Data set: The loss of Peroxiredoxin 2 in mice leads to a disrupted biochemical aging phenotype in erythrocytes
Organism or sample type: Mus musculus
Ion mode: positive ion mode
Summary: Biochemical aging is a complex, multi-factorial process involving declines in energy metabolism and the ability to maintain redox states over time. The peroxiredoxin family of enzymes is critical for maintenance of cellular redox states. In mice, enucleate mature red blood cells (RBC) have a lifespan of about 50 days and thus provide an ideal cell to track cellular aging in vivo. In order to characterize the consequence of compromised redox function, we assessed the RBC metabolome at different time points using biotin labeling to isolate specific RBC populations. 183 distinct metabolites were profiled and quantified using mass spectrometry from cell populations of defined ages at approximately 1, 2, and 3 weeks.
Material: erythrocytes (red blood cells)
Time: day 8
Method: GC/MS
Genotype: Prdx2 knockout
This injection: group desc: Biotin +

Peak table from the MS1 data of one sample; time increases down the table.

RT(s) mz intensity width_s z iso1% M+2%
755 133.4 5.9e4 1 - - -
755 132.0 5.8e4 2 - - -
756 55.1 2.0e5 2 - - -
756 74.1 1.1e5 5 - - -
756 209.2 1.1e5 8 - - -
756 183.1 6.4e4 2 - - -
756 155.9 6.1e4 2 - - -
757 259.2 6.3e4 1 - - -
757 258.2 1.3e5 1 - - -
757 191.3 7.1e4 2 - - -
758 206.5 2.1e5 1 - - -
759 221.3 5.8e4 2 - - -
759 56.2 1.0e5 1 - - -
759 95.1 8.5e4 2 - - -
759 129.1 7.4e4 2 - - -
759 96.3 6.7e4 2 - - -
760 193.1 8.0e4 3 - - -
760 148.1 7.1e4 2 - - -
760 145.2 6.3e4 1 - - -
761 72.6 2.3e5 3 - - -
761 281.1 1.6e5 3 - - -
761 221.3 1.0e5 2 - - -
761 132.4 5.9e4 2 - - -
762 146.3 6.2e4 4 - - -
762 57.1 6.4e4 3 - - -
762 191.1 9.2e4 2 - - -
762 318.4 7.7e4 1 - - -
763 96.1 1.3e5 1 - - -
763 299.1 1.2e5 2 1 28 -
763 206.6 1.8e5 3 - - -
763 77.2 5.8e4 5 - - -
764 135.1 5.8e4 2 - - -
764 55.1 7.1e4 2 - - -
764 117.2 6.0e4 2 - - -
765 190.7 7.1e4 2 - - -
765 206.1 6.5e4 4 - - -
765 129.0 6.3e4 1 - - -
765 91.1 5.9e4 3 - - -
766 75.9 5.9e4 4 - - -
766 81.2 8.2e4 1 - - -
767 206.4 8.4e4 3 - - -
768 193.1 7.1e4 2 - - -
769 57.2 6.7e4 1 - - -
769 74.3 1.0e5 3 - - -
769 145.5 6.1e4 2 - - -
769 315.2 5.9e4 1 - - -
769 55.1 5.9e4 2 - - -
769 146.7 1.2e5 1 - - -
769 129.2 6.8e4 1 - - -
771 204.3 6.3e4 2 - - -
771 245.1 1.7e5 1 - - -
771 146.5 1.2e5 2 - - -
771 267.1 6.6e4 1 - - -
771 205.3 6.3e4 2 - - -
771 342.1 6.5e4 2 - - -
772 191.1 8.9e4 2 - - -
772 129.2 7.2e4 1 - - -
772 96.2 8.2e4 2 - - -
772 148.1 8.3e4 3 - - -
773 341.0 1.2e5 1 - - -
773 72.3 1.3e5 2 - - -
773 221.2 8.5e4 2 - - -
773 281.3 1.1e5 2 - - -
774 205.7 7.5e4 2 - - -
774 146.5 7.6e4 1 - - -
775 282.2 8.8e4 2 - - -
775 429.2 6.1e4 2 - - -
776 206.3 1.4e5 3 - - -
776 93.0 7.5e4 4 - - -
776 221.0 7.8e4 1 - - -
776 133.1 1.3e5 6 1 14 -
778 204.4 9.2e4 1 - - -
778 96.5 6.2e4 1 - - -
778 204.0 8.2e4 1 - - -
778 281.9 6.4e4 1 - - -
778 55.3 5.9e4 2 - - -
779 205.2 6.7e4 3 - - -
779 77.2 7.6e4 2 - - -
779 72.2 7.0e4 3 - - -
779 93.2 5.9e4 3 - - -
779 341.2 7.7e4 4 - - -
780 206.2 9.1e4 2 - - -
780 96.5 7.7e4 3 - - -
781 209.1 1.4e5 3 - - -
781 72.3 9.7e4 3 - - -
781 130.9 6.1e4 3 - - -
781 355.1 6.0e4 1 - - -
782 206.1 8.4e4 2 - - -
782 341.0 7.6e4 2 - - -
782 193.1 6.8e4 2 - - -
783 95.1 6.7e4 2 - - -
784 72.0 7.7e4 2 - - -
784 116.3 5.7e4 2 - - -
784 69.0 1.8e5 2 - - -
784 78.1 1.8e5 1 - - -
784 134.2 1.5e5 1 - - -
784 56.1 1.5e5 1 - - -
784 85.2 1.5e5 1 - - -
784 54.7 1.5e5 1 - - -
784 117.0 1.3e5 1 - - -
784 206.5 1.3e5 6 - - -
784 96.0 1.3e5 4 - - -
784 77.1 1.2e5 1 - - -
784 103.2 1.1e5 2 - - -
784 65.1 1.1e5 1 - - -
784 119.0 1.1e5 1 - - -
784 79.1 8.9e4 1 - - -
784 106.1 8.8e4 1 - - -
784 83.1 8.1e4 1 - - -
784 70.2 7.8e4 1 - - -
784 131.9 7.4e4 1 - - -
784 329.2 6.6e4 2 - - -
784 67.2 6.5e4 1 - - -
784 69.1 2.1e5 2 - - -
784 341.1 1.1e5 1 - - -
784 102.9 7.9e4 2 - - -
784 81.2 6.0e4 1 - - -
785 253.2 6.7e4 1 - - -
785 135.3 5.9e4 3 - - -
785 72.5 1.7e5 2 - - -
785 283.2 5.9e4 4 - - -
785 374.2 6.8e4 1 1 25 -
785 131.3 6.4e4 1 - - -
787 149.1 2.7e5 1 1 11 6
787 148.1 1.1e5 1 - - -
787 70.1 7.5e4 1 - - -
787 71.1 7.2e4 1 - - -
787 167.0 6.9e4 1 - - -
787 57.1 6.9e4 1 - - -
787 129.1 9.2e4 2 - - -
788 299.1 8.9e4 4 - - -
788 93.1 8.5e4 5 - - -
789 282.2 9.0e4 1 - - -
789 206.6 2.3e5 3 - - -
789 135.2 7.4e4 1 - - -
789 355.2 6.2e4 2 1 33 -
789 146.4 9.5e4 2 - - -
789 193.2 9.5e4 1 - - -
789 402.3 8.0e4 1 - - -
789 190.7 7.0e4 3 - - -
790 79.1 9.4e4 2 - - -
790 129.0 9.5e4 2 - - -
790 90.9 9.0e4 1 - - -
790 341.3 9.0e4 2 - - -
790 206.0 7.4e4 2 - - -
790 132.3 6.4e4 2 - - -
790 133.1 1.1e5 4 - - -
790 145.0 6.5e4 2 - - -
790 69.1 6.2e4 2 - - -
790 95.0 6.2e4 3 - - -
790 232.3 6.1e4 1 - - -
791 76.1 6.2e4 2 - - -
791 96.0 1.1e5 3 - - -
791 67.1 9.2e4 1 - - -
791 57.2 6.1e4 4 - - -
792 282.2 9.4e4 4 - - -
792 190.8 6.9e4 2 - - -
793 96.5 8.9e4 2 - - -
793 145.0 6.0e4 1 - - -
793 95.4 6.4e4 1 - - -
794 72.3 9.3e4 4 - - -
794 117.0 7.3e4 2 - - -
794 205.2 6.7e4 1 - - -
794 133.2 6.2e4 3 - - -
794 315.2 6.3e4 1 - - -
794 55.1 8.0e4 6 - - -
794 282.0 6.7e4 2 - - -
794 325.2 6.1e4 2 - - -
794 206.0 9.2e4 1 - - -
795 206.5 1.7e5 3 - - -
795 299.3 1.0e5 1 - - -
795 192.4 6.2e4 2 - - -
795 311.3 1.7e5 5 - - -
795 341.1 1.2e5 3 - - -
795 204.8 6.3e4 2 - - -
795 96.5 6.1e4 2 - - -
796 92.8 7.8e4 2 - - -
796 355.1 7.0e4 2 - - -
796 146.6 6.9e4 3 - - -
796 133.1 1.3e5 3 - - -
796 193.1 6.0e4 2 - - -
797 95.3 6.3e4 2 - - -
797 205.7 7.4e4 2 - - -
797 191.3 6.9e4 3 - - -
797 119.1 5.9e4 1 - - -
797 266.2 6.0e4 3 - - -
798 129.2 7.7e4 1 - - -
798 190.5 6.3e4 2 - - -
798 96.0 9.4e4 3 - - -
798 221.2 7.4e4 1 - - -
799 206.1 1.1e5 2 - - -
799 267.2 7.3e4 1 - - -
799 204.2 7.1e4 1 - - -
799 129.1 6.9e4 6 - - -
800 253.0 6.1e4 1 - - -
801 311.6 8.6e4 2 - - -
801 282.2 7.4e4 5 - - -
801 205.8 6.8e4 3 - - -
802 273.2 1.3e5 1 - - -
802 72.1 9.8e4 4 - - -
